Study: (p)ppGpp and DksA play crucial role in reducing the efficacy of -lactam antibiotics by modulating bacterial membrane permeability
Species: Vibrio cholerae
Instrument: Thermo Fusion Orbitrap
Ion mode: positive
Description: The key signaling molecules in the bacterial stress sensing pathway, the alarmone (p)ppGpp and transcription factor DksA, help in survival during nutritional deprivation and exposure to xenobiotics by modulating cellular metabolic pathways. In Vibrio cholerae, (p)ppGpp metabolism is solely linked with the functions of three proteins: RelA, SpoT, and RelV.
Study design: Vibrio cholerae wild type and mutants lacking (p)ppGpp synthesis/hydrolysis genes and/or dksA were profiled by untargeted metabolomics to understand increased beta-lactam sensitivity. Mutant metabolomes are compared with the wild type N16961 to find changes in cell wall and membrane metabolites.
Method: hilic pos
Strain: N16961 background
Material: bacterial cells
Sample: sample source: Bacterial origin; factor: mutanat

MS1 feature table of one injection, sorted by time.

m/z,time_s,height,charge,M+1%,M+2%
458.1068,269,5.2e3,-,-,-
123.0917,269,5.0e3,-,-,-
451.9003,269,4.5e3,-,-,-
283.1055,271,2.2e4,-,-,-
245.1496,271,2.0e4,-,-,-
303.2028,271,1.8e4,-,-,-
409.9156,271,1.2e4,-,-,-
157.0761,271,1.2e4,-,-,-
364.0655,271,9.3e3,-,-,-
468.0088,271,8.1e3,-,-,-
481.8510,271,8.1e3,-,-,-
306.2429,271,6.2e3,-,-,-
553.3690,271,5.7e3,-,-,-
281.0090,271,5.4e3,-,-,-
420.1509,271,5.3e3,-,-,-
471.2704,271,4.7e3,-,-,-
198.0873,273,4.7e4,1,10,-
318.0118,273,1.9e4,-,-,-
297.1810,273,1.7e4,-,-,-
226.0241,273,1.1e4,-,-,-
299.9566,273,9.7e3,-,-,-
218.0924,273,8.5e3,-,-,-
393.9417,273,7.4e3,-,-,-
199.1692,273,6.8e3,-,-,-
79.9898,273,6.6e3,-,-,-
631.7134,273,5.8e3,-,-,-
411.9132,273,5.7e3,-,-,-
115.0754,273,4.6e3,-,-,-
414.2155,275,2.4e4,-,-,-
219.1340,275,2.2e4,-,-,-
315.1915,275,1.5e4,-,-,-
82.0527,275,1.3e4,-,-,-
118.0652,275,1.0e4,-,-,-
378.1021,275,1.0e4,-,-,-
116.0529,275,8.8e3,-,-,-
839.2890,275,8.4e3,1,48,-
219.0765,275,7.7e3,-,-,-
205.1183,275,7.1e3,-,-,-
160.0951,275,6.9e3,-,-,-
173.0557,275,6.3e3,-,-,-
382.1950,275,5.6e3,-,-,-
394.2895,276,4.1e4,-,-,-
545.8500,276,2.5e4,-,-,-
527.8787,276,1.9e4,-,-,-
353.1474,276,1.8e4,-,-,-
224.0778,276,1.1e4,-,-,-
547.8474,276,1.1e4,-,-,-
619.7826,276,9.2e3,-,-,-
211.0116,276,8.5e3,-,-,-
677.7408,276,7.9e3,-,-,-
617.7854,276,6.7e3,-,-,-
605.8059,276,6.6e3,-,-,-
785.2782,276,6.1e3,-,-,-
522.5974,276,5.9e3,-,-,-
131.0492,276,5.9e3,-,-,-
306.3005,276,4.8e3,-,-,-
222.0973,278,2.3e4,-,-,-
103.0544,278,1.8e4,-,-,-
362.0088,278,1.2e4,-,-,-
460.9625,278,1.2e4,-,-,-
469.9201,278,1.1e4,-,-,-
186.0761,278,1.0e4,-,-,-
286.0782,278,9.1e3,-,-,-
444.9885,278,8.4e3,-,-,-
511.9049,278,8.1e3,-,-,-
601.8113,278,7.1e3,-,-,-
621.7800,278,6.4e3,-,-,-
507.8759,278,5.7e3,-,-,-
679.7385,278,5.4e3,-,-,-
204.0867,280,3.7e4,-,-,-
423.0064,280,1.5e4,-,-,-
453.9461,280,1.2e4,-,-,-
298.0782,280,1.1e4,-,-,-
677.1676,280,8.3e3,-,-,-
313.0893,280,7.6e3,-,-,-
565.1270,280,6.7e3,-,-,-
314.0732,280,6.5e3,-,-,-
509.8735,280,5.6e3,-,-,-
399.9828,280,5.1e3,-,-,-
485.3335,282,5.5e4,1,27,-
479.1873,282,5.4e4,1,23,-
282.0834,282,4.3e4,1,15,-
523.2895,282,2.7e4,1,30,-
259.1653,282,2.4e4,-,-,-
180.1019,282,2.2e4,-,-,-
246.1449,282,1.7e4,-,-,-
543.3865,282,1.6e4,-,-,-
396.1899,282,1.6e4,-,-,-
272.0991,282,1.3e4,-,-,-
290.1710,282,1.2e4,-,-,-
149.0598,282,9.2e3,-,-,-
507.3155,282,8.6e3,-,-,-
900.1690,282,7.7e3,-,-,-
513.9019,282,7.6e3,-,-,-
501.1693,282,7.4e3,-,-,-
617.0775,282,7.1e3,-,-,-
581.1008,282,5.6e3,-,-,-
691.0102,282,5.6e3,-,-,-
517.1432,283,3.5e4,1,25,-
358.2337,283,2.5e4,-,-,-
